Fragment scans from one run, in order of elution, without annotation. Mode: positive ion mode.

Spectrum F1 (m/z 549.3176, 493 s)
strong (>30%): 549.3172
medium (5-30%): 315.1559 401.2280
weak (<5%): 109.1044 253.1261 285.1436 316.1619 402.2245 494.0034 530.4262

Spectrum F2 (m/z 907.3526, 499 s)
strong (>30%): 907.3540
weak (<5%): 119.0871 537.4848 565.5129 690.2481 767.4750 768.2881 768.5029 886.3676 887.3830

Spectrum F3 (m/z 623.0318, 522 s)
strong (>30%): 477.9883 540.0049 558.0162 623.0322
medium (5-30%): 331.9532 393.9695 413.9771 415.9729 455.9856 475.9921

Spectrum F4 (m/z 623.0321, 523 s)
strong (>30%): 477.9878 540.0041 558.0142 623.0294
medium (5-30%): 331.9511 393.9706 413.9726 455.9843 475.9909 541.0074

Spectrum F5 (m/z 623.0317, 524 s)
strong (>30%): 477.9886 540.0051 558.0157 623.0332
medium (5-30%): 393.9687 413.9738 415.9708 455.9842 475.9918 541.0104

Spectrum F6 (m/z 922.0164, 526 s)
strong (>30%): 922.0131
medium (5-30%): 195.0035 198.9780 415.1724 416.1682 471.2209 527.2878 537.4968 551.4980 754.4737

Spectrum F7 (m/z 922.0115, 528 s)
strong (>30%): 753.4652 922.0102
medium (5-30%): 195.0017 198.9712 471.2380 538.4772 551.5018 583.3514 731.4132 754.4754

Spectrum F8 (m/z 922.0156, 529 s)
strong (>30%): 922.0193
medium (5-30%): 150.0569 195.0044 285.2516 299.2576 523.4792 524.4669 551.4955 753.4611 782.4737

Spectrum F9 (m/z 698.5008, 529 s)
strong (>30%): 509.4563 510.4630
medium (5-30%): 120.9686 195.0043 211.2011 401.1847 523.4699 524.4775 537.4901 559.4647

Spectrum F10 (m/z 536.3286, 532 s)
strong (>30%): 253.0418 309.1029 365.1651
medium (5-30%): 254.0476 271.0482 310.1052 327.1139 366.1703 383.1755 421.2295

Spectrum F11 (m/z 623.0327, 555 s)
strong (>30%): 477.9876 540.0043 558.0161 623.0316
medium (5-30%): 393.9692 413.9768 415.9692 455.9857 475.9932 541.0082

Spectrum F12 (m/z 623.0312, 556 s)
strong (>30%): 477.9872 540.0035 623.0323
medium (5-30%): 393.9670 413.9745 415.9711 455.9850 475.9921 541.0040 558.0157

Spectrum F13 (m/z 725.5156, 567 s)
strong (>30%): 537.4863 551.5018 552.5055 725.5215
medium (5-30%): 109.1029 239.2337 313.2705 469.2709 538.4867 553.5133

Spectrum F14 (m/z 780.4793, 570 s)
strong (>30%): 780.4796
medium (5-30%): 198.9742 400.2054 456.2628 565.5176 566.5123
weak (<5%): 147.1200 462.1886 517.2960 725.5049

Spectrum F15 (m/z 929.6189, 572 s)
strong (>30%): 929.6209
medium (5-30%): 195.0047 645.3383 659.3620
weak (<5%): 327.2891 646.3482 673.3680 687.3956 759.5142 760.5316

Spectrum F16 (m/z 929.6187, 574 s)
strong (>30%): 195.0022 929.6179
medium (5-30%): 198.9734 687.3868
weak (<5%): 313.2625 565.5100 566.5168 659.3615 759.5212 760.5088

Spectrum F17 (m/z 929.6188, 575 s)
strong (>30%): 929.6218
medium (5-30%): 645.3445
weak (<5%): 195.0014 299.2573 300.2605 342.3093 565.5165 646.3489 687.3970 688.4011

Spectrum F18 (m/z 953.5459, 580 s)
strong (>30%): 163.1132 563.2291 564.2325 619.2924 675.3579
medium (5-30%): 205.1229 415.1804 620.2961 731.4230 732.4150

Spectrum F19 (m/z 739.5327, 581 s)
strong (>30%): 523.4648 565.5144 739.5361
medium (5-30%): 95.0894 198.9727 216.9857 299.2575 483.2897 551.5011 566.5148

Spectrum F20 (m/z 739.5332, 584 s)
strong (>30%): 739.5351
medium (5-30%): 198.9742 299.2546 483.2929 497.3052 523.4678 524.4724 551.5049 565.5157 566.5215

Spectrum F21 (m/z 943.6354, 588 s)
strong (>30%): 943.6348
medium (5-30%): 99.0858 195.0030 237.0981 295.1314 368.8290 585.4523 589.4490 673.3679 673.4019

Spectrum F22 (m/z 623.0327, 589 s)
strong (>30%): 477.9873 540.0049 558.0141 623.0334
medium (5-30%): 351.9565 393.9700 413.9754 415.9680 455.9871 475.9875

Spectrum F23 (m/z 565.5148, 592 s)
strong (>30%): 195.0986 282.2785 310.3119 565.5139
medium (5-30%): 96.0919 137.1373 281.2921 283.2852 467.3186 467.3519

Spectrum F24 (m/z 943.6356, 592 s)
strong (>30%): 943.6401
medium (5-30%): 282.2760 299.2523 349.1961 566.5107 580.5240 631.2831 645.3389 673.3770 701.3982

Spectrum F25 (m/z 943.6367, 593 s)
strong (>30%): 943.6390
medium (5-30%): 195.0067 207.1275 511.4818 524.4714 567.3297 631.3412 632.3289 645.3442 715.4248

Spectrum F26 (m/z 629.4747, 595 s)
strong (>30%): 629.4765
weak (<5%): 107.0907 175.0744 224.0521 249.1439 327.2831 377.1881 378.1919 485.3743 503.3700

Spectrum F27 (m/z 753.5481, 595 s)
strong (>30%): 198.9749 753.5484
medium (5-30%): 299.2577 313.2701 483.2921 511.3207 523.4642 537.4843 538.4895 565.5207

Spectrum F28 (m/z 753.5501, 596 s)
strong (>30%): 198.9725 753.5483
medium (5-30%): 216.9845 483.2913 511.3232 537.4825 565.5178 566.5233 583.4291 584.4362

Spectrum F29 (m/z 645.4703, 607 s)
strong (>30%): 543.4018 645.4730
medium (5-30%): 223.0968 251.1258 499.3336 514.3510 544.4008 545.4086 643.4498
weak (<5%): 515.3530

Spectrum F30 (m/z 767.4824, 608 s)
strong (>30%): 198.9740 767.4873
medium (5-30%): 239.2327 313.2610 551.5024 552.5093
weak (<5%): 95.0849 176.9982 301.2151 511.2608

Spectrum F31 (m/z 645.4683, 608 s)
strong (>30%): 543.4011 544.4060 645.4648
medium (5-30%): 223.0916 251.1275 291.1235 499.3293 514.3675 515.3528 545.4085

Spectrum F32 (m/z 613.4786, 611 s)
strong (>30%): 613.4785
medium (5-30%): 361.1944
weak (<5%): 191.1059 310.3216 311.1458 362.2040 432.9498 557.4126 558.4081 585.4529

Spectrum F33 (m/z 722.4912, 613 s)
strong (>30%): 495.2633 551.3259 552.3289 607.3893 663.4531 685.4347
medium (5-30%): 439.2008 496.2660 608.3932 664.4572

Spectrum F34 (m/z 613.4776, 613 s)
strong (>30%): 613.4778
medium (5-30%): 221.0703 247.1319 361.1997 391.3169 557.4240 558.4221
weak (<5%): 151.0771 166.1024 259.1249

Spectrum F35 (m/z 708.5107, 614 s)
strong (>30%): 495.2640 551.3258 552.3300 607.3891 608.3939 663.4518
medium (5-30%): 439.2008 496.2670 553.3310 664.4556

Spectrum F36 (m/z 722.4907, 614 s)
strong (>30%): 495.2639 551.3262 552.3302 607.3898 663.4523 685.4340
medium (5-30%): 439.2007 496.2665 608.3935 664.4566

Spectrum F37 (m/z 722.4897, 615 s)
strong (>30%): 495.2640 496.2682 551.3268 607.3905 663.4540 685.4349
medium (5-30%): 439.2018 552.3300 608.3943 664.4589

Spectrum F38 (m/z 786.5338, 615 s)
strong (>30%): 124.0890
medium (5-30%): 123.0940 125.0852 495.2643 551.3266 552.3293 607.3892 663.4512
weak (<5%): 439.1996 608.3987

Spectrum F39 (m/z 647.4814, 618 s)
strong (>30%): 187.0772 225.0917 251.1042
medium (5-30%): 95.0886 107.0892 109.1049 121.1032 226.0923 227.1046 239.1061

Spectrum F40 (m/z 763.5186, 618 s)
strong (>30%): 101.0750 195.0023
medium (5-30%): 98.0767 176.9925 196.0067 565.5191
weak (<5%): 102.1285 197.0054 213.0126 607.3818

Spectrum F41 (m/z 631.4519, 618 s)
strong (>30%): 563.4640 564.4655
medium (5-30%): 307.2260 311.1365 334.2391 497.2622 565.4543 566.4885 622.0187
weak (<5%): 237.1202

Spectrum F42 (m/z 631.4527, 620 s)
strong (>30%): 563.4613 564.4695
medium (5-30%): 167.0404 178.1512 195.0693 275.2201 305.1649 319.1890 564.4072 629.4839

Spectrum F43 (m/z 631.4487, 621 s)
strong (>30%): 563.4661 564.4664
medium (5-30%): 124.0960 187.0193 243.2312 421.1955 563.3281 563.4025 564.4240 629.4785

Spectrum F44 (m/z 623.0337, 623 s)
strong (>30%): 477.9839 540.0041 623.0350
medium (5-30%): 331.9570 393.9651 413.9743 415.9734 455.9904 475.9938 558.0118

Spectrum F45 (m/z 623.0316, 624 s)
strong (>30%): 455.9868 477.9911 540.0084 558.0195 623.0332
medium (5-30%): 285.9422 393.9724 413.9750 415.9733 541.0012

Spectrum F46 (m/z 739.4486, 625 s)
strong (>30%): 198.9742 523.4697 739.4484
medium (5-30%): 216.9893 285.2406 299.2536 524.4719 551.5051 565.5171 566.5200

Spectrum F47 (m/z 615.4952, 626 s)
strong (>30%): 613.4786 615.4940
weak (<5%): 137.0592 181.0838 361.1870 363.2107 455.3677 559.5135 585.4556 613.3820

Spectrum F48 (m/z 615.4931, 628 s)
strong (>30%): 613.4788 615.4923
medium (5-30%): 181.0822 455.3887
weak (<5%): 157.0903 249.1799 301.0829 321.0628 456.3555 587.4585

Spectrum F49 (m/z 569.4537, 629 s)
strong (>30%): 569.4534
weak (<5%): 101.0759 164.0783 235.0928 267.1255 309.1095 310.3120 317.1745 567.4827 567.5278

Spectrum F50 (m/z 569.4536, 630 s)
strong (>30%): 569.4526
weak (<5%): 121.0655 123.0457 181.0815 237.0730 239.1261 256.2608 283.2592 311.3017 317.1730

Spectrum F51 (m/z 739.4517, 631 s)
strong (>30%): 198.9750 739.4503
medium (5-30%): 216.9829 461.2234 523.4742 524.4742 551.4988 565.5224 566.5209
weak (<5%): 552.5039

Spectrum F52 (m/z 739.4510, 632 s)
strong (>30%): 198.9749 523.4685 739.4514
medium (5-30%): 176.9924 216.9810 287.1935 524.4774 551.5025 565.5139 566.5171

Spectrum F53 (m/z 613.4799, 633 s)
strong (>30%): 613.4792
medium (5-30%): 259.1321 317.1653 323.1347 363.2268 405.2185 455.2858 455.3851 557.4061 585.4383

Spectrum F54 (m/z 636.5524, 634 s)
strong (>30%): 165.0908
medium (5-30%): 109.0683 109.1074 166.0982 181.1192 191.1148 211.0949 229.1547 237.1081 517.4585

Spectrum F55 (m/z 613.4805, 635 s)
strong (>30%): 613.4808
medium (5-30%): 107.0893 109.1037 184.9361 455.3861 456.3893 556.4012 557.4150 565.5679 586.4534

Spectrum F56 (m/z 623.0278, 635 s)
strong (>30%): 477.9825 540.0038 623.0337
medium (5-30%): 289.9354 393.9662 413.9649 455.9974 475.9996 558.0146 619.4821

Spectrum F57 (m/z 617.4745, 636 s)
strong (>30%): 617.4759
medium (5-30%): 299.2555 615.4941
weak (<5%): 109.1008 113.1061 197.0784 292.2058 365.1837 614.4775 615.5799

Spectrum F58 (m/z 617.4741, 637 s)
strong (>30%): 617.4764
medium (5-30%): 193.0818 299.2645 300.2610 313.2740 365.1984 539.9978 614.4944 615.4901 615.5684

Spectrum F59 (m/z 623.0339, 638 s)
strong (>30%): 393.9664 455.9923 475.9923 540.0084 558.0145 623.0372
medium (5-30%): 167.9993 351.9638 413.9819 477.9868

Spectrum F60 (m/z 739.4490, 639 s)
strong (>30%): 198.9748 523.4732 739.4456
medium (5-30%): 216.9870 239.2396 313.2712 524.4732 551.4982 565.5200 566.5373

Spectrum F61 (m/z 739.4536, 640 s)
strong (>30%): 198.9742 523.4742 739.4484
medium (5-30%): 216.9839 301.2088 313.2721 461.2247 524.4757 551.5114 565.5116

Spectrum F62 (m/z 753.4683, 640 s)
strong (>30%): 198.9737 537.4854 753.4672
medium (5-30%): 195.0020 216.9821 239.2369 328.2838 538.5031 565.5327 566.5037

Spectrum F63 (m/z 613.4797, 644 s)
strong (>30%): 613.4785
weak (<5%): 237.1076 240.2405 249.1462 299.2601 310.1800 361.1960 362.2027 363.2117 537.4807

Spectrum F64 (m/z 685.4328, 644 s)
strong (>30%): 685.4331
weak (<5%): 129.9894 210.0874 248.1718 254.2560 509.4413 518.4528 682.2925

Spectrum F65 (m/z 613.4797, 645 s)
strong (>30%): 613.4780
weak (<5%): 107.0500 150.0166 249.2602 281.2887 293.1288 299.2576 407.1862 527.3652 611.3430

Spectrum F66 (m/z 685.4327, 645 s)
strong (>30%): 685.4338
medium (5-30%): 249.1019 251.0583 311.1412 328.1964
weak (<5%): 126.1023 162.0638 383.1682 569.5131 625.4636

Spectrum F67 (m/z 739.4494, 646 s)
strong (>30%): 198.9732 739.4446
medium (5-30%): 216.9837 273.1763 461.2198 483.2057 523.4681 524.4736 551.4965 565.5208

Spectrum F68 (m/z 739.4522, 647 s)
strong (>30%): 198.9740 739.4494
medium (5-30%): 216.9853 239.2328 285.2438 483.2130 523.4710 524.4750 551.4995 565.5167

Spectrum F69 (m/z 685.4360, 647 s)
strong (>30%): 685.4382
medium (5-30%): 120.9641 147.0030 181.0836 376.2443 401.1366 439.1758 519.1259 629.4084 683.3583

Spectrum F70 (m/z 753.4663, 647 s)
strong (>30%): 198.9735 753.4696
medium (5-30%): 199.9787 216.9841 423.1821 497.2309 537.4918 538.4642 565.5204 566.5182

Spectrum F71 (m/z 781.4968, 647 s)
strong (>30%): 198.9761 781.4981
medium (5-30%): 124.9403 216.9813 299.2713 475.2422 511.2397 565.5201 566.5317 621.3198

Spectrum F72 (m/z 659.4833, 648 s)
strong (>30%): 591.4943 592.4983
medium (5-30%): 287.1918 537.4833 593.4977
weak (<5%): 111.1035 167.0674 283.1086 317.1759 495.2482

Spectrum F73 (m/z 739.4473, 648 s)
strong (>30%): 198.9753 523.4693 739.4445
medium (5-30%): 216.9842 313.2685 461.2315 483.1949 483.2381 524.4706 551.4944

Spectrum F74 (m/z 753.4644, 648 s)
strong (>30%): 198.9758 537.4890 565.5230 753.4702
medium (5-30%): 101.0768 165.0953 177.0930 198.9377 489.2487 538.4855

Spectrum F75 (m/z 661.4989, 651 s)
strong (>30%): 661.4996
medium (5-30%): 591.4958 592.5066
weak (<5%): 237.1074 409.1956 409.2201 495.2719 538.5046 593.4888 659.5167

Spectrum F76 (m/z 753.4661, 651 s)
strong (>30%): 198.9747 753.4637
medium (5-30%): 176.9937 216.9825 313.2631 437.2031 489.2485 537.4803 538.4857 565.5046

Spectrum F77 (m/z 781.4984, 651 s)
strong (>30%): 198.9740 781.5024
medium (5-30%): 199.9726 216.9850 475.2368 517.2843 565.5163 566.5151
weak (<5%): 137.1328 239.2320

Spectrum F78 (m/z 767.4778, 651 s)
strong (>30%): 198.9738 767.4844
medium (5-30%): 199.9795 216.9868 301.2098 511.2415 551.4962 693.4529
weak (<5%): 124.9413 552.4919

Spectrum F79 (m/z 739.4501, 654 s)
strong (>30%): 198.9737 739.4508
medium (5-30%): 199.9761 216.9852 461.2224 523.4684
weak (<5%): 285.2387 483.1985 524.4745 551.4980

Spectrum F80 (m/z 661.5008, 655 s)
strong (>30%): 591.4948 661.5012
medium (5-30%): 592.4965 593.5023 659.5219
weak (<5%): 327.2857 409.2241 545.4099 591.3422 594.5034

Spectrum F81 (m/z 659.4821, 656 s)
strong (>30%): 591.4908 592.4979
medium (5-30%): 545.4160 593.4998
weak (<5%): 299.2565 321.2375 495.2596 517.3793 546.4273 560.4724

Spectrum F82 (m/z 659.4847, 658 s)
strong (>30%): 591.4962 592.4979
medium (5-30%): 518.3878 545.4176 546.4092 591.4308 593.5001 657.5085
weak (<5%): 594.5087 632.4919

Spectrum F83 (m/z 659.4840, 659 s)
strong (>30%): 591.4941 592.4987
medium (5-30%): 109.1051 545.4139
weak (<5%): 315.2013 319.2238 359.2486 591.3712 593.5034 657.4874

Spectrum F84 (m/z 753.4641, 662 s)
strong (>30%): 198.9736 753.4602
medium (5-30%): 216.9815 497.2310 537.4887 565.5090
weak (<5%): 176.9906 199.9791 301.2110 679.4348

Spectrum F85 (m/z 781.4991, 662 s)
strong (>30%): 198.9743 781.5013
medium (5-30%): 199.9794 216.9843 565.5127 566.5207
weak (<5%): 183.0884 198.9403 497.2237 707.4528

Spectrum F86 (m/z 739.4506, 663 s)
strong (>30%): 198.9743 739.4485
medium (5-30%): 216.9825 523.4719 524.4767
weak (<5%): 176.9894 199.9734 299.2558 483.2136 551.5003

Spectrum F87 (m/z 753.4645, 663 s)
strong (>30%): 198.9752 753.4638
medium (5-30%): 199.9805 216.9838 301.2104 497.2190 537.4778 538.4891
weak (<5%): 195.0039 565.5112

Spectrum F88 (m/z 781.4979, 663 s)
strong (>30%): 198.9742 781.4976
medium (5-30%): 216.9888 239.2366 423.1883 565.5142
weak (<5%): 183.0691 475.2516 511.2553 566.5034

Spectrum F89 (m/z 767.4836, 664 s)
strong (>30%): 198.9739 767.4798
medium (5-30%): 129.9919 176.9986 216.9825 313.2636 511.2336 551.5035 552.5009 693.4404

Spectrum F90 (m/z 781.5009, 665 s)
strong (>30%): 198.9747
medium (5-30%): 194.9965 197.0831 212.9976 216.9875 237.0953 407.2067 497.2151 565.5189 781.5112

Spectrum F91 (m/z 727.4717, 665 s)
strong (>30%): 195.0037
medium (5-30%): 109.1078 537.4882 559.4669 591.4966 592.5029 685.4317 686.4420
weak (<5%): 194.9707 538.4872

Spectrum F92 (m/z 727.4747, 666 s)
strong (>30%): 195.0027 537.4869
medium (5-30%): 176.9911 401.2061 415.2164 591.4980 592.4953 593.4849 685.4431 686.4431

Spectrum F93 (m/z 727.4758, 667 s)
strong (>30%): 195.0031
medium (5-30%): 176.9902 537.4847 559.4713 591.4922 592.5098 685.4373 686.4510
weak (<5%): 225.2232 593.5063

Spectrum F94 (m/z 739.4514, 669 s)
strong (>30%): 198.9737 739.4478
medium (5-30%): 216.9843 483.2038 523.4711
weak (<5%): 176.9908 301.2095 461.2224 524.4787 551.4983

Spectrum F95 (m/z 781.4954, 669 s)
strong (>30%): 198.9730 781.4966
medium (5-30%): 216.9845 565.5198
weak (<5%): 199.9743 475.2450 489.2640 503.2751 566.5275 779.5333

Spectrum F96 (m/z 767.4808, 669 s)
strong (>30%): 198.9738 767.4836
medium (5-30%): 216.9800 489.2660 551.4991
weak (<5%): 176.9964 313.2796 511.2382 552.5077 765.5215

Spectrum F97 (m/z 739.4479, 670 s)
strong (>30%): 198.9742 739.4503
medium (5-30%): 199.9767 216.9828 301.2090 461.2232 523.4667
weak (<5%): 287.1961 483.2069 524.4708

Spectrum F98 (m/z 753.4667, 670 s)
strong (>30%): 198.9740 753.4645
medium (5-30%): 176.9887 216.9839 537.4742 565.5190
weak (<5%): 199.9800 423.1805 475.2378 497.2199

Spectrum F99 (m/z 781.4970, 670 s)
strong (>30%): 198.9735 781.4975
medium (5-30%): 216.9897 341.3009 497.2217 565.5158
weak (<5%): 200.9803 423.1801 475.2422 566.5123

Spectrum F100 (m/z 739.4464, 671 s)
strong (>30%): 198.9743 739.4474
medium (5-30%): 216.9842 523.4716
weak (<5%): 199.9745 285.2406 461.2209 483.1996 551.4984 605.5092

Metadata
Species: Bacillus subtilis
Acquired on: maXis
Sample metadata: strain: EA-CB0015; genotype: morphotype S
Study: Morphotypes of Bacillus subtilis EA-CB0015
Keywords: Bacillus subtilis, Morphotype B. subtilis
